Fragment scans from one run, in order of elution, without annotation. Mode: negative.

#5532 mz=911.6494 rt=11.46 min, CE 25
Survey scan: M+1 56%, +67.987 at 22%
112.9846 = 100
283.2637 = 12
284.2691 = 4
301.2260 = 12
303.2330 = 7
359.2943 = 20
360.2990 = 18
779.5854 = 7
783.6382 = 22
851.6308 = 30

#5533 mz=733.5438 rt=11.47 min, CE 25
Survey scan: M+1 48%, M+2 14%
168.0439 = 26
255.2329 = 100
256.2378 = 54
269.2487 = 65
270.2541 = 53
275.7221 = 25
281.2502 = 36
283.2640 = 29
490.9536 = 24
513.1206 = 24

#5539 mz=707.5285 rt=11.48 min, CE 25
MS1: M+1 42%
113.0231 = 48
144.9003 = 24
202.1825 = 28
279.2345 = 33
288.8119 = 22
301.2267 = 100
351.1048 = 24
439.7325 = 23
507.8348 = 22
522.8375 = 22

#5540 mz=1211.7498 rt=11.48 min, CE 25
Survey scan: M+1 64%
78.9580 = 26
152.9949 = 100
279.2324 = 42
303.2342 = 8
305.2481 = 16
415.2260 = 16
433.2351 = 42
721.4857 = 18
1175.7992 = 8
1211.7495 = 77

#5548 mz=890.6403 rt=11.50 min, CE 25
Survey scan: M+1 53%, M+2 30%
98.9590 = 4
98.9669 = 1
301.2332 = 1
890.6398 = 100

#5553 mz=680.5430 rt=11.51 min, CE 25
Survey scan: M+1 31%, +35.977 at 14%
112.9845 = 100

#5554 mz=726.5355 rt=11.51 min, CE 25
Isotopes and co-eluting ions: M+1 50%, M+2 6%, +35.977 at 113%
99.9246 = 5
100.9324 = 8
115.9196 = 100
151.9856 = 3
158.9748 = 90
279.2316 = 19
301.2113 = 9
301.2484 = 4
583.8773 = 4
680.6178 = 4

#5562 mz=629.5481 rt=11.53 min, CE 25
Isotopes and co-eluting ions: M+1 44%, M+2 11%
77.0170 = 71
81.7993 = 62
178.3142 = 70
179.5217 = 78
301.2338 = 100
566.0762 = 86

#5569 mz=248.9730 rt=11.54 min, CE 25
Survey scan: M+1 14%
112.9845 = 3
154.9729 = 1
248.9729 = 100

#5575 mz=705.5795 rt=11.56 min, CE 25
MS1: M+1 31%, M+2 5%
85.0831 = 31
218.9910 = 26
301.2273 = 100
302.2699 = 32
367.1596 = 42
454.7703 = 35

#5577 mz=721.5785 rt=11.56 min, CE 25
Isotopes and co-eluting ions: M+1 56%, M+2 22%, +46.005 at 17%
255.2327 = 3
257.2243 = 2
283.2635 = 6
455.3166 = 100
721.5779 = 51

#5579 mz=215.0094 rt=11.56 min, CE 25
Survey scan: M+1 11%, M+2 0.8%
214.9610 = 1
214.9702 = 1
215.0092 = 100
215.0480 = 1
215.0589 = 1
215.1275 = 1

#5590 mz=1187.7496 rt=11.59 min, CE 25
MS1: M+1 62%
78.9578 = 21
152.9949 = 100
279.2327 = 48
281.2479 = 16
415.2254 = 23
433.2360 = 39
435.2507 = 12
695.4655 = 8
697.4806 = 20
1187.7480 = 61

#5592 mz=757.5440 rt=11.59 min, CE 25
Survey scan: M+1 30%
78.9578 = 30
110.9481 = 20
112.9847 = 100
140.0104 = 20
168.0424 = 87
283.2650 = 69
301.2047 = 57
301.2459 = 40
327.2334 = 88
495.0368 = 25

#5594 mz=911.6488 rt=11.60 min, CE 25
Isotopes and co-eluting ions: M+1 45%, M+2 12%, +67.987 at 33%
110.9378 = 2
112.9845 = 100
254.8383 = 2
301.2238 = 6
359.2957 = 3
372.0084 = 2
783.6400 = 22
851.6281 = 4

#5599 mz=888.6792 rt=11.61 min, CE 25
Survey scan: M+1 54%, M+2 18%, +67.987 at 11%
82.9774 = 9
89.0234 = 32
101.0232 = 21
112.9845 = 26
119.0344 = 19
172.8804 = 9
436.3810 = 73
543.3951 = 9
842.6733 = 100

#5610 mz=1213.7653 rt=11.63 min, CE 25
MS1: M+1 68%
78.9577 = 18
152.9950 = 100
279.2328 = 45
307.2648 = 11
415.2264 = 17
433.2361 = 24
461.2663 = 11
695.4664 = 8
723.4962 = 11
1213.7609 = 57

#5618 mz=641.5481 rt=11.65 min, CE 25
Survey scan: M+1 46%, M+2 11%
225.9815 = 43
301.2037 = 100
301.2438 = 94
331.6866 = 45
358.2355 = 46

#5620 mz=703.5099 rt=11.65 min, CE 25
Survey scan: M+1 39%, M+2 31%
229.0713 = 33
255.2322 = 44
301.2195 = 100

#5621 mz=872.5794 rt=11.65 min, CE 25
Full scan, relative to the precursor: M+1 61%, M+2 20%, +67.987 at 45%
236.1049 = 7
279.2316 = 18
283.2428 = 32
293.1746 = 7
307.2641 = 7
325.3101 = 8
327.2326 = 79
494.3624 = 26
804.5923 = 100
812.6238 = 20

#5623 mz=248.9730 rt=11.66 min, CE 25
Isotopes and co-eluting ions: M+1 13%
112.9846 = 4
154.9729 = 1
248.9729 = 100

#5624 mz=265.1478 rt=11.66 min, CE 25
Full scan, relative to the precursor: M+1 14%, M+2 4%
96.9590 = 6
265.1477 = 100

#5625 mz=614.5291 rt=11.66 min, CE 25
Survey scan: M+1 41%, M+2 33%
168.0274 = 47
168.0419 = 35
301.2181 = 100
482.2975 = 38
614.5284 = 43

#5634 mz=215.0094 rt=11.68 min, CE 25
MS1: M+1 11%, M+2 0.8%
215.0093 = 100
215.0484 = 1
215.0584 = 1
215.1276 = 1

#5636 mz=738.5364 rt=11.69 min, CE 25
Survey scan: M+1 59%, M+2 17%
99.9249 = 2
100.9324 = 10
115.9196 = 100
116.9275 = 3
158.9746 = 83
255.2331 = 13
279.2327 = 2
301.2185 = 5
303.2324 = 31
452.2776 = 3

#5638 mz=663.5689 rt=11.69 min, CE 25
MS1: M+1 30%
84.0079 = 100
301.2276 = 30
578.5531 = 33
617.5657 = 11

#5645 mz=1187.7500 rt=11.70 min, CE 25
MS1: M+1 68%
78.9579 = 23
152.9949 = 100
279.2327 = 51
281.2483 = 19
415.2255 = 23
417.2405 = 6
433.2359 = 46
435.2513 = 10
697.4811 = 24
1187.7495 = 61

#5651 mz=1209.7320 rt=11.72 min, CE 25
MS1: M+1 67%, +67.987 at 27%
152.9949 = 28
279.2334 = 23
281.2476 = 11
301.2137 = 4
415.2260 = 6
591.2114 = 12
771.5153 = 4
855.4584 = 12
929.4861 = 3
1209.7321 = 100

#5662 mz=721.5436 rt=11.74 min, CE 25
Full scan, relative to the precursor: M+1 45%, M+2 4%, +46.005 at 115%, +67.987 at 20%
110.9375 = 36
128.8857 = 32
185.1470 = 34
279.2323 = 49
301.1945 = 60
301.2339 = 100

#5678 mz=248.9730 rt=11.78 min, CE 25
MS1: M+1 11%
112.9846 = 3
154.9728 = 1
248.9728 = 100

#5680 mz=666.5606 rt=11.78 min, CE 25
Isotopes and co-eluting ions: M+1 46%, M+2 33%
138.8300 = 32
144.8994 = 33
208.0891 = 38
301.2246 = 100
341.1229 = 35
349.3912 = 33
370.8988 = 32
574.6710 = 36

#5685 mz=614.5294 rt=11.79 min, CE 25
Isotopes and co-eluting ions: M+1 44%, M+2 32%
106.9734 = 25
110.9312 = 27
204.9842 = 25
301.2241 = 100
358.3734 = 26

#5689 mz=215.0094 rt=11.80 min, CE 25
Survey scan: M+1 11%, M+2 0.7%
214.9595 = 1
215.0092 = 100
215.0572 = 1
215.1278 = 1

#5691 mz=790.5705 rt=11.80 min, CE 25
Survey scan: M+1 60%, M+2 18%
100.9325 = 9
115.9197 = 100
158.9746 = 81
255.2333 = 7
283.2361 = 4
283.2694 = 23
301.2109 = 7
327.2328 = 39
480.3107 = 7
730.5793 = 5

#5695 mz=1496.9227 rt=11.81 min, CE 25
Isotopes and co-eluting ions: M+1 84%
87.0076 = 27
154.0503 = 6
158.0452 = 15
218.0675 = 6
262.0926 = 7
301.2025 = 8
306.0831 = 95
1043.8030 = 6
1189.8264 = 13
1496.9191 = 100

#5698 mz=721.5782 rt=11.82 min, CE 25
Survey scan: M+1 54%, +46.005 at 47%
283.2641 = 100

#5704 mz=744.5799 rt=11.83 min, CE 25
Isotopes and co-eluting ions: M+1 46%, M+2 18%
112.9845 = 100
255.2338 = 3
279.2339 = 4
281.2484 = 47
283.2642 = 17
301.2414 = 3
309.2814 = 2
480.3073 = 3

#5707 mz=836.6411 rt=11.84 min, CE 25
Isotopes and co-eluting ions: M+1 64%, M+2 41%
283.2636 = 100
284.2678 = 44
301.2108 = 36
303.2321 = 80
419.2564 = 62
437.2651 = 24
749.5109 = 58
776.6138 = 56
778.5753 = 40
800.6669 = 64

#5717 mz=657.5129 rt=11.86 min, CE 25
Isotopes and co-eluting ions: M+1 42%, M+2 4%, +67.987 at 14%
196.1220 = 7
255.2328 = 100
301.2317 = 15
601.9861 = 9
611.5798 = 22

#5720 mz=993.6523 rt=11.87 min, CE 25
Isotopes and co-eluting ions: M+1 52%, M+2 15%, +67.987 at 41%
112.9846 = 100
180.9722 = 12
797.6539 = 24

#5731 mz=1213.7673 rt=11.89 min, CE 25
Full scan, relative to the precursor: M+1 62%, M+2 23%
78.9582 = 24
152.9950 = 100
279.2329 = 41
307.2643 = 19
415.2267 = 21
433.2372 = 48
461.2685 = 7
723.4990 = 22
801.6238 = 6
1213.7690 = 55

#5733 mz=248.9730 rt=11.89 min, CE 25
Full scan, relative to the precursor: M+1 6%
248.9116 = 1
248.9730 = 100
249.0348 = 1
249.1497 = 1

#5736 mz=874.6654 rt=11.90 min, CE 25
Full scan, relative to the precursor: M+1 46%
168.0422 = 9
188.0737 = 7
301.2155 = 27
375.7281 = 7
594.2991 = 8
797.6561 = 100
828.6830 = 21
874.6671 = 31

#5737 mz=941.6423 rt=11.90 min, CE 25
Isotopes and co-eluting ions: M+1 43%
113.0215 = 2
128.9586 = 15
129.0183 = 10
168.0425 = 4
229.8194 = 3
797.6550 = 100
941.6407 = 3

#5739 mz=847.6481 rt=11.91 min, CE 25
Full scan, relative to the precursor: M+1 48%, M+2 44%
168.0423 = 9
797.6545 = 100

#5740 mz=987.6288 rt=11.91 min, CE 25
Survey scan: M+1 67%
118.9650 = 4
146.9601 = 26
174.9554 = 100
228.9288 = 3
301.2270 = 2

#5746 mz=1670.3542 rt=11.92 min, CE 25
78.9579 = 5
88.6273 = 4
88.7388 = 3
168.0424 = 8
797.6544 = 100
798.6573 = 93
857.6757 = 2
858.6786 = 2

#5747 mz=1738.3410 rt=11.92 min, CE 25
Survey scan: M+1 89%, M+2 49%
78.9579 = 2
88.6282 = 3
112.9846 = 100
168.0424 = 3
301.2390 = 2
797.4846 = 3
797.6544 = 71
798.6552 = 6
857.6778 = 4

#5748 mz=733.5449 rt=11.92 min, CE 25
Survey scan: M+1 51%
83.8676 = 32
100.9097 = 30
230.1126 = 44
283.2608 = 59
303.2324 = 100
479.2576 = 36
534.4116 = 30
598.6555 = 32

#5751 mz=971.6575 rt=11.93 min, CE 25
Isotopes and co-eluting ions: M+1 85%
89.0233 = 12
101.0234 = 17
113.0237 = 11
115.9198 = 70
130.9826 = 21
158.9760 = 100
179.0547 = 11
647.6163 = 12
809.6659 = 10
865.6273 = 9

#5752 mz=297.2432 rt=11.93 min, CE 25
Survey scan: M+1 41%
261.0639 = 3
297.2432 = 100

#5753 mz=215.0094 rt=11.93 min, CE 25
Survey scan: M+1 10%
215.0094 = 100
215.0483 = 1
215.0579 = 1
215.1285 = 1

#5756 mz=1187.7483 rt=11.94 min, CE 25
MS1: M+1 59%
78.9579 = 22
152.9949 = 100
279.2329 = 50
280.2369 = 5
281.2483 = 20
415.2262 = 25
433.2364 = 50
435.2497 = 9
697.4818 = 24
1187.7500 = 68

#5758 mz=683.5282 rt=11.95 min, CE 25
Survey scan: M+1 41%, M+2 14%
110.9389 = 8
144.8947 = 9
235.2410 = 7
255.2332 = 57
281.2485 = 100
301.2179 = 27
373.2766 = 8
505.3172 = 15
637.5957 = 22
660.7346 = 8

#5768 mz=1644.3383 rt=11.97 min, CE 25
78.9579 = 9
85.7366 = 3
85.8481 = 3
88.6274 = 4
88.7387 = 4
168.0422 = 15
771.6390 = 100
772.6422 = 91
797.6547 = 98
798.6578 = 99

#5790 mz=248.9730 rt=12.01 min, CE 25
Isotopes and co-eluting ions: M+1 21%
112.9845 = 1
248.9729 = 100

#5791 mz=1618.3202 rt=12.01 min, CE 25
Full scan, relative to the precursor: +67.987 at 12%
78.9578 = 2
85.7369 = 4
168.0425 = 4
771.6389 = 100
831.6649 = 2

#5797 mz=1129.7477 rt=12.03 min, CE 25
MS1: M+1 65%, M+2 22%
229.1957 = 6
246.1711 = 6
279.2340 = 14
281.2470 = 24
283.2434 = 27
285.2603 = 9
303.2324 = 18
327.2335 = 100
329.2492 = 45
1129.7487 = 58

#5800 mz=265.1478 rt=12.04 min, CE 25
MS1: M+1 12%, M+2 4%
96.9590 = 5
265.1476 = 100

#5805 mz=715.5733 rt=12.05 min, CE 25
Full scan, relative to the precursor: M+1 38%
182.9474 = 11
255.2323 = 33
256.2368 = 21
279.2327 = 100
280.2352 = 65
301.2223 = 31
448.3375 = 11
579.0594 = 11

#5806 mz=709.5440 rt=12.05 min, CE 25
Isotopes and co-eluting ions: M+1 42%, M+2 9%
117.0353 = 5
281.2130 = 3
281.2484 = 100
282.2511 = 5
301.2043 = 5
381.2816 = 3
399.2903 = 5
663.6119 = 11

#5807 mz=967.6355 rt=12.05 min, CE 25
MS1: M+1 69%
112.9845 = 100
168.0410 = 3
180.9723 = 13
301.2171 = 6
771.6359 = 22

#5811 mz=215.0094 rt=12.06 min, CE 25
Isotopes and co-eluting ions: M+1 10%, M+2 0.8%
214.9610 = 1
214.9703 = 1
215.0093 = 100
215.0482 = 1
215.0580 = 1
215.1274 = 1

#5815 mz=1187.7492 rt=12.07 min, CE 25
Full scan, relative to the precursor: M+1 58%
78.9579 = 25
152.9951 = 100
279.2329 = 52
281.2484 = 18
415.2258 = 25
433.2366 = 46
435.2483 = 9
695.4668 = 6
697.4809 = 24
1187.7498 = 62

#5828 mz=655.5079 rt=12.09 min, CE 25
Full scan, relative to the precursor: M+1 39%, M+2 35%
400.0580 = 62
453.2346 = 58
609.5657 = 100

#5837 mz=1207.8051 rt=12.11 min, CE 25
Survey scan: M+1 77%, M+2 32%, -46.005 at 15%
89.0233 = 9
101.0231 = 16
152.9951 = 11
279.2336 = 24
301.2082 = 8
415.2240 = 7
591.2127 = 9
853.4486 = 7
958.7211 = 20
1161.8007 = 100

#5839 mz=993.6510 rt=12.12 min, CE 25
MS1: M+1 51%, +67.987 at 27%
112.9846 = 100
180.9725 = 12
301.2283 = 6
440.8221 = 2
797.6538 = 20

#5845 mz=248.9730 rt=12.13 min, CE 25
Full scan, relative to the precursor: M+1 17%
112.9846 = 5
154.9728 = 1
248.9729 = 100

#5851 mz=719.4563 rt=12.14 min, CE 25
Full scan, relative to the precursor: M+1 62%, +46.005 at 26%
99.9247 = 6
115.9198 = 54
116.9274 = 8
255.2324 = 8
301.2080 = 12
301.2444 = 11
355.1572 = 8
381.1732 = 100
437.2006 = 9
719.4525 = 25

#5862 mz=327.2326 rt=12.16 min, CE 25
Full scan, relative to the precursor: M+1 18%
75.0078 = 32
117.9720 = 22
130.1683 = 21
146.9375 = 39
190.9268 = 26
229.1967 = 29
269.2117 = 23
283.2425 = 72
301.2169 = 100

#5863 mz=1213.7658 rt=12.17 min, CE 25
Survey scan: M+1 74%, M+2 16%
78.9579 = 23
112.9849 = 7
152.9949 = 100
279.2329 = 43
307.2655 = 14
380.9276 = 7
415.2252 = 22
433.2369 = 42
723.4941 = 27
1213.7665 = 70

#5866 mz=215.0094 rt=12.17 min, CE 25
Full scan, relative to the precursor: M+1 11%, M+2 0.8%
214.9598 = 1
215.0093 = 100
215.0482 = 1
215.0571 = 1
215.1277 = 1

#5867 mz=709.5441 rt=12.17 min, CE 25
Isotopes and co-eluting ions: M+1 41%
89.0230 = 11
115.0195 = 9
117.0353 = 11
255.2317 = 10
279.2329 = 64
281.2484 = 100
283.2647 = 32
301.2361 = 17
381.2834 = 9
663.6122 = 85

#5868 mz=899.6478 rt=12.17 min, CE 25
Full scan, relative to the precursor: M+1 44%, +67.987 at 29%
112.9846 = 100
301.2039 = 3
771.6390 = 21

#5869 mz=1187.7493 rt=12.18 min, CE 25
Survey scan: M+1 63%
78.9578 = 27
152.9949 = 100
279.2327 = 46
280.2359 = 6
281.2486 = 17
415.2260 = 25
433.2364 = 46
435.2493 = 12
697.4791 = 22
1187.7490 = 65

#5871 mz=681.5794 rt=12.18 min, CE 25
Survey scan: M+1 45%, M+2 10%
135.0712 = 7
143.1714 = 6
144.8945 = 8
231.1098 = 7
268.9776 = 6
274.9366 = 6
301.2268 = 18
635.5801 = 9
681.5864 = 100

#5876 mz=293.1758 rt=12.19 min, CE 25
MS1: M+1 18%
193.1591 = 10
220.1463 = 18
221.1542 = 73
236.1049 = 100
249.1859 = 6
293.1774 = 53

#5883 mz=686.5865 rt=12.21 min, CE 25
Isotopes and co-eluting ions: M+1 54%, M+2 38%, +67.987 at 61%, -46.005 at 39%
75.4928 = 44
82.1202 = 48
87.6523 = 49
95.2257 = 48
301.2384 = 66
310.3116 = 100

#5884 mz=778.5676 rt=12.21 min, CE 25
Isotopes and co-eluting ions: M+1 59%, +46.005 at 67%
112.9847 = 12
115.9196 = 100
158.9745 = 73
159.8930 = 26
255.2328 = 30
301.2294 = 9
303.2325 = 48
331.2657 = 9
718.5335 = 16
778.5723 = 16

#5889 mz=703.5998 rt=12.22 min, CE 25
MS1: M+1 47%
82.9530 = 6
84.0079 = 100
121.8628 = 7
204.7824 = 6
301.2312 = 19
301.8444 = 6
349.2307 = 6
486.0166 = 6
588.5673 = 7
618.5811 = 47

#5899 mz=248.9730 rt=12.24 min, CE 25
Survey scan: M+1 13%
112.9846 = 8
154.9731 = 1
248.9730 = 100

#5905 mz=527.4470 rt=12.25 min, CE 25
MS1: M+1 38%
131.8580 = 1
131.8701 = 1
301.2438 = 1
527.4467 = 100

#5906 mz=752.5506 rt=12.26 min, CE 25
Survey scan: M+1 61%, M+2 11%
100.9326 = 7
115.9197 = 100
116.9273 = 2
158.9747 = 76
301.2396 = 2

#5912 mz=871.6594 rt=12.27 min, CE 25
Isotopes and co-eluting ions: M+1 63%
78.9580 = 2
112.9844 = 4
168.0421 = 8
277.1441 = 2
301.2254 = 5
811.4946 = 3
811.6697 = 100

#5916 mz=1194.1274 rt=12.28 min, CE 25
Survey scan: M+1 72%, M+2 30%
229.1505 = 6
356.8924 = 4
429.9364 = 5
618.5681 = 11
1194.1342 = 100

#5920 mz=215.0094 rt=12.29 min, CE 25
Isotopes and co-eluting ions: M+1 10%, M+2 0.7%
214.9599 = 1
215.0093 = 100
215.0483 = 1
215.0576 = 1
215.1268 = 1

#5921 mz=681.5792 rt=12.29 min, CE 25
87.0077 = 100
88.0028 = 19
123.1466 = 13
168.0392 = 14
201.8491 = 15
238.9718 = 15
301.2204 = 50
483.5739 = 15
635.5832 = 23

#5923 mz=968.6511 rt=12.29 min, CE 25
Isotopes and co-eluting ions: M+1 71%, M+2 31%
99.9247 = 3
100.9326 = 8
112.9847 = 5
115.9197 = 100
116.9276 = 3
132.9227 = 2
158.9747 = 82
301.2341 = 3

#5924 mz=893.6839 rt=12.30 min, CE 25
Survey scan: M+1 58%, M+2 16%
83.0239 = 13
84.0079 = 52
89.0235 = 32
101.0236 = 27
113.0236 = 20
119.0344 = 22
301.2126 = 25
646.6162 = 100
808.6682 = 94
833.6689 = 18

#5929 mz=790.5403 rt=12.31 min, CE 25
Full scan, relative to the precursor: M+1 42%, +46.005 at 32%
125.0959 = 8
144.9914 = 30
255.2336 = 13
283.2366 = 15
283.2704 = 53
301.2104 = 8
327.2330 = 100
480.3105 = 19
730.5607 = 9
790.5329 = 60

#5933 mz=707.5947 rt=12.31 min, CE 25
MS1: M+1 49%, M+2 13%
112.9846 = 100
113.9887 = 4
179.2017 = 4
195.2387 = 4
301.2321 = 13
339.7282 = 4
361.3779 = 3
469.5655 = 4
489.1671 = 4
534.4232 = 4

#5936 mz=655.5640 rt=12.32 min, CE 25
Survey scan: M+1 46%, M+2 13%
76.0272 = 40
156.0995 = 38
301.2091 = 100
568.7314 = 51

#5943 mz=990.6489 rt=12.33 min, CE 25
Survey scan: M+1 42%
112.9846 = 100
139.9942 = 3
180.9722 = 12
197.2274 = 3
281.2468 = 3
301.2015 = 6
301.2405 = 7
543.3617 = 3
575.7302 = 3
944.7018 = 5

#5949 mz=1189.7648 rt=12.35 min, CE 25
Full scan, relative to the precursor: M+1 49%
78.9579 = 19
152.9950 = 100
279.2330 = 32
281.2486 = 21
301.2165 = 8
415.2242 = 12
433.2365 = 16
435.2515 = 24
697.4802 = 13
1189.7626 = 76

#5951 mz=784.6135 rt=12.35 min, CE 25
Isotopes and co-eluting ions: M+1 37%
89.0234 = 12
96.9592 = 16
101.0232 = 18
113.0237 = 8
119.0340 = 9
139.0062 = 100
143.0344 = 3
179.0560 = 5
621.6042 = 13
622.6067 = 40

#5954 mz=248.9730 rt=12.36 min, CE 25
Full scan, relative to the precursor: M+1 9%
112.9846 = 4
248.9730 = 100

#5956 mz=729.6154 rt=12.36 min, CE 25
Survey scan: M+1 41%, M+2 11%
82.9531 = 5
83.0239 = 15
84.0080 = 100
110.9391 = 3
301.2110 = 7
388.3580 = 7
390.3754 = 3
614.5884 = 5
644.6008 = 42
683.6395 = 3

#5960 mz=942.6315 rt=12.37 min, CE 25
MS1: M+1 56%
99.9246 = 3
100.9328 = 8
112.9848 = 3
115.9197 = 100
116.9277 = 4
158.9747 = 81
288.7787 = 2
301.2106 = 10
542.3024 = 3
753.5626 = 3

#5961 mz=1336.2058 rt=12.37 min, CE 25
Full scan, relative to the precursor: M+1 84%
141.1663 = 26
144.9117 = 27
301.2173 = 81
311.7698 = 29
439.2069 = 25
453.9742 = 28
644.5977 = 100
656.6236 = 29

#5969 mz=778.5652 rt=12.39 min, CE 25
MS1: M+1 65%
100.9326 = 9
115.9197 = 100
158.9746 = 78
255.2328 = 18
301.2275 = 7
303.2311 = 9
331.2620 = 3
483.8410 = 2
718.5420 = 9
778.5710 = 6

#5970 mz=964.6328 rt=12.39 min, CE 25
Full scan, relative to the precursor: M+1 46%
110.9352 = 2
112.9846 = 100
174.9574 = 2
180.9727 = 11
230.1105 = 2
327.3449 = 2
356.7709 = 2
529.1797 = 2
669.3318 = 2
782.6589 = 3

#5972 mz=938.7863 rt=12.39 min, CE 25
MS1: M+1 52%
112.9844 = 7
221.1541 = 56
236.1050 = 100
293.1761 = 88
301.2149 = 13
301.2479 = 6
305.2462 = 8
771.2230 = 5
878.6583 = 8
915.3870 = 6

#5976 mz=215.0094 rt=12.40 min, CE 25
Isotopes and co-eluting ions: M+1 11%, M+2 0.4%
214.9609 = 1
215.0093 = 100
215.0485 = 1
215.0584 = 1
215.1268 = 1

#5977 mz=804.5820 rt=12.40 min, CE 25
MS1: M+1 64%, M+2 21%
99.9246 = 3
100.9324 = 8
115.9197 = 100
116.9273 = 2
158.9746 = 78
255.2320 = 5
281.2486 = 11
744.5541 = 8

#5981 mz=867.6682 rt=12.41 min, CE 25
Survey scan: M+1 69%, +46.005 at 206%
84.0079 = 37
101.0232 = 25
274.7257 = 20
301.2307 = 67
354.1010 = 28
620.5988 = 100
719.2516 = 27
745.5094 = 25
769.5458 = 23
782.6509 = 67

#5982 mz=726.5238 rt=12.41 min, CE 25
78.9176 = 10
80.9157 = 100
112.9840 = 5
144.9021 = 4
228.9267 = 6
279.2331 = 57
301.2314 = 4
457.8616 = 4
680.6215 = 31

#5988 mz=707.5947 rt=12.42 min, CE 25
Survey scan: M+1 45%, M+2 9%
85.8763 = 13
87.0078 = 70
88.0031 = 17
112.9847 = 100
130.8579 = 16
210.1225 = 13
301.2248 = 41
439.0764 = 15
580.4855 = 14
622.6924 = 17

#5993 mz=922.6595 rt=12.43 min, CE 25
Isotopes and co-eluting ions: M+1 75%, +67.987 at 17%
83.0085 = 3
112.9847 = 100
139.0061 = 9
301.2217 = 4
303.2330 = 4
328.1537 = 4
445.9308 = 4
451.8430 = 4
862.6592 = 11

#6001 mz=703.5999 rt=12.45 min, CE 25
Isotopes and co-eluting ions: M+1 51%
84.0081 = 100
110.0944 = 11
110.9381 = 21
221.9920 = 11
301.2003 = 19
301.2351 = 24
618.5817 = 47
645.8269 = 13

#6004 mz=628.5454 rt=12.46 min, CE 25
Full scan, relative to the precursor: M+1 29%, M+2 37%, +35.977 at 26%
144.8918 = 33
301.2258 = 100
329.3494 = 39
479.0950 = 36

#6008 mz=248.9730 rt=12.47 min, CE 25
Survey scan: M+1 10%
112.9846 = 3
248.9729 = 100

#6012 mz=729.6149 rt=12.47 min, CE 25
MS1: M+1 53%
83.0236 = 11
84.0079 = 100
106.1332 = 5
261.2201 = 5
301.2292 = 16
388.3585 = 7
467.7230 = 5
614.3958 = 5
614.5907 = 7
644.5994 = 48

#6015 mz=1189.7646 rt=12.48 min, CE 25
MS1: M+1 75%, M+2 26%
78.9579 = 22
152.9950 = 100
279.2331 = 31
281.2497 = 14
283.2644 = 12
415.2274 = 13
433.2367 = 27
435.2497 = 19
699.4900 = 16
1189.7662 = 68

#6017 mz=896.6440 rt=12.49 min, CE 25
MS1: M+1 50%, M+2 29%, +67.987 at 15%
103.8607 = 4
112.9846 = 100
382.9738 = 4
401.2647 = 5
434.2671 = 4
436.9926 = 3
509.9100 = 4
589.2252 = 4
788.7552 = 4
836.6396 = 7

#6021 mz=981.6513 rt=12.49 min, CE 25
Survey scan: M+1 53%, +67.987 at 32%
112.9846 = 100
180.9723 = 12
301.2351 = 2
785.6541 = 23

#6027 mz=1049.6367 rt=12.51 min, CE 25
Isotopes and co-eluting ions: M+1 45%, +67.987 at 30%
112.9846 = 100
174.0177 = 4
180.9725 = 8
242.2089 = 4
248.9600 = 11
301.2307 = 12
503.3840 = 4
785.6489 = 4

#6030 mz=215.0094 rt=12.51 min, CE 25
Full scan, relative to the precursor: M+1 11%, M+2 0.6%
214.9598 = 1
215.0092 = 100
215.0482 = 1
215.0577 = 1
215.1275 = 1

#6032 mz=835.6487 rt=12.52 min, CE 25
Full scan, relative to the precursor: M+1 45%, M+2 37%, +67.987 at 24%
78.9579 = 2
168.0423 = 7
283.2640 = 2
748.5046 = 2
775.6595 = 3
785.6547 = 100

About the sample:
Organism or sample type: Mus musculus
Mass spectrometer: Thermo Q Exactive Plus Orbitrap
Material: liver
Genotype: wild type
Treatment: 24 h fasting then N-acetylcysteine
Method: negative mode, reversed phase C18
Time: 3 h NAC
Sample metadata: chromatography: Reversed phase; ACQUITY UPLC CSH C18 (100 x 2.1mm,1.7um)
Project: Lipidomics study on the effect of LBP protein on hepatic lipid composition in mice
